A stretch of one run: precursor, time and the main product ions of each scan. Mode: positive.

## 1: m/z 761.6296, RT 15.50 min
184.073 999
185.076 102
186.076 57
542.492 56
575.497 68
621.485 60
725.556 101
757.546 163
758.562 191
759.638 73

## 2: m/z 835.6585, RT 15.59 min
184.074 999
185.076 118
621.476 69
650.572 69
782.579 95
804.550 101
831.562 69
832.582 283
833.600 103
835.668 131

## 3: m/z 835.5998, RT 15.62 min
146.982 78
184.074 999
185.075 79
768.492 49
782.554 49
804.545 53
805.535 58
832.580 141
833.588 164

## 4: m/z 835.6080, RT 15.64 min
124.999 69
146.981 60
184.074 999
185.072 87
768.484 82
804.544 85
831.575 83
832.579 215
833.583 175
835.604 72

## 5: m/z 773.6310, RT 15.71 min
120.967 50
125.000 55
184.074 999
185.077 125
186.083 41
725.586 45
766.565 40
770.571 129
771.579 63
773.621 119

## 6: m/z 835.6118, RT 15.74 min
146.982 111
184.074 999
648.484 66
651.543 73
768.506 72
804.557 68
831.576 104
832.582 247
833.579 187
835.610 137

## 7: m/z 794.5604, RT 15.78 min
125.000 54
146.983 134
184.074 999
185.077 78
621.484 124
725.556 76
782.570 246
783.572 165
791.579 58
792.593 88

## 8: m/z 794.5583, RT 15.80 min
146.982 42
184.074 999
185.075 100
621.487 78
745.475 51
782.567 280
783.568 107
790.569 43
791.575 62
792.583 94

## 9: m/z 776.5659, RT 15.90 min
125.001 44
146.981 90
184.074 999
185.077 112
720.478 40
726.537 35
772.512 45
773.532 54
773.624 45
776.575 128

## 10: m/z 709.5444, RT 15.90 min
125.000 35
184.074 999
185.076 73
186.077 23
706.537 349
707.541 188

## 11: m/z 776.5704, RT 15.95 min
146.982 87
184.075 999
387.286 65
542.478 60
728.510 88
772.533 72
773.620 80
774.550 55
774.602 68
776.572 150

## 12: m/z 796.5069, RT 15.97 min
146.981 296
184.073 999
523.479 98
545.456 99
728.521 200
729.518 88
782.565 158
794.506 115
794.581 84
796.512 200

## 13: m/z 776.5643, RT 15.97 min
146.983 168
184.073 999
185.076 171
387.286 102
728.517 79
754.525 102
773.523 77
773.620 99
774.625 84
776.567 177

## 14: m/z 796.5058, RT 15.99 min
125.001 123
146.981 555
184.073 999
185.074 102
545.454 137
728.516 223
729.526 156
782.567 239
793.593 120
796.504 219

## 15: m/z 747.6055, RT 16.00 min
184.073 999
185.075 105
361.275 369
364.261 95
387.287 82
390.273 166
609.517 131
744.551 167
745.555 108
747.597 158

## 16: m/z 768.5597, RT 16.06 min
146.981 134
184.072 999
185.076 74
627.531 76
706.538 112
728.517 180
729.524 143
732.547 94
754.534 109
766.558 83

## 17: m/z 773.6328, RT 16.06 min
146.981 163
166.062 82
184.073 999
185.073 153
416.284 74
754.535 76
770.560 159
771.514 113
771.576 101
773.637 181

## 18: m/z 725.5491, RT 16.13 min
146.981 948
184.073 999
361.272 400
364.255 221
523.469 259
542.489 271
545.453 135
583.505 133
584.510 107
725.549 422

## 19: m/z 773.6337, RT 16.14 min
164.011 102
184.072 999
185.075 119
729.512 138
754.534 110
770.526 90
770.573 95
771.508 84
771.567 133
773.637 133

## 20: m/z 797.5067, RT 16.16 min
146.981 382
184.073 999
185.077 151
605.542 151
728.519 327
729.524 142
754.533 166
782.570 142
794.560 111
797.508 151

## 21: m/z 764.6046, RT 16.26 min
124.999 57
146.982 55
184.074 999
185.078 77
728.525 48
754.539 134
760.578 96
761.584 71
762.604 289
764.614 57

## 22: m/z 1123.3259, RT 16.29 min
184.073 449
728.518 124
732.550 240
733.549 229
754.535 999
755.539 528
756.544 138
758.559 136
780.552 196
781.557 201

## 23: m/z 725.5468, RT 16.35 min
146.982 470
184.073 999
361.268 190
523.471 171
542.482 175
543.492 149
545.451 303
585.522 542
666.476 169
725.548 302

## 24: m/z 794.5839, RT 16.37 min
146.981 73
184.073 999
185.076 111
605.549 474
606.553 213
728.518 68
754.531 101
755.538 70
780.548 106
792.582 169

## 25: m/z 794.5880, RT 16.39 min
146.981 96
184.073 999
185.076 177
605.549 437
606.555 224
607.557 71
651.529 83
780.547 97
781.554 97
792.588 299

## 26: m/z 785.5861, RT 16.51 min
146.982 44
184.074 999
185.076 67
781.554 53
782.565 162
783.571 96
785.586 61

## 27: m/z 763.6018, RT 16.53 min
125.000 30
184.075 999
185.077 128
186.078 64
759.574 235
760.578 190
761.580 63
763.604 21

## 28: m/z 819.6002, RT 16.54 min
146.982 80
184.074 999
185.076 61
571.473 86
572.472 67
597.471 58
754.547 120
758.564 108
759.578 92
819.599 175

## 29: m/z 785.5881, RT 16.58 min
125.000 22
146.981 30
184.075 999
185.077 56
780.546 26
781.553 48
782.565 135
783.569 80
785.591 88

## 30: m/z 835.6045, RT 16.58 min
146.982 181
184.074 999
185.076 63
207.999 258
650.580 64
652.581 72
653.546 84
780.543 54
833.644 106
835.609 160

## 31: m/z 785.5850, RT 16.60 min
125.000 31
146.981 59
184.074 999
185.077 66
781.556 40
782.563 96
783.568 60
785.585 113

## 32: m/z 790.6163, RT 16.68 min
125.000 23
146.982 81
184.074 999
185.077 75
605.548 81
780.542 25
786.588 26
788.614 289
790.627 46

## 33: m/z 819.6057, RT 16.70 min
146.983 152
184.073 999
185.075 94
571.469 103
754.536 118
755.537 140
758.573 111
780.549 112
781.545 105
819.603 152

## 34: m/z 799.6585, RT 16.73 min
124.997 70
146.983 89
184.073 999
195.003 193
606.566 120
780.557 112
781.549 98
788.552 90
796.586 176
797.592 139

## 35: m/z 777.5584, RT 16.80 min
95.082 70
146.981 999
184.073 641
185.073 85
575.497 363
576.505 186
597.481 408
598.483 106
721.468 201
758.568 76

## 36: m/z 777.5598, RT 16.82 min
124.998 55
146.981 999
184.073 564
465.237 77
575.498 268
576.501 155
597.486 226
598.485 92
721.476 112
758.572 81

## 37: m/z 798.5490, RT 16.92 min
125.000 70
146.981 191
184.073 999
195.003 87
605.549 102
780.549 77
781.552 86
785.581 75
796.582 250
798.538 101

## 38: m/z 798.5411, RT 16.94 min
146.982 225
184.074 999
185.078 84
605.555 101
606.549 82
780.554 66
784.590 77
788.555 64
796.586 268
798.543 123

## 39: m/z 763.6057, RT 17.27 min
124.997 105
184.073 999
185.074 118
266.254 47
759.572 198
760.564 194
761.566 107

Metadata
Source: Homo sapiens
Acquired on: maXis
Preparation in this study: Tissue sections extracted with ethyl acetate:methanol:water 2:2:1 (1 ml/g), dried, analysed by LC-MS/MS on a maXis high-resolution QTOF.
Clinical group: cystic fibrosis
Extract: ethyl acetate:methanol:water 2:2:1
Material: lung tissue
Title: Cystic Fibrosis Human lung tissue
Keywords: cystic fibrosis, human tissue, lung
MassIVE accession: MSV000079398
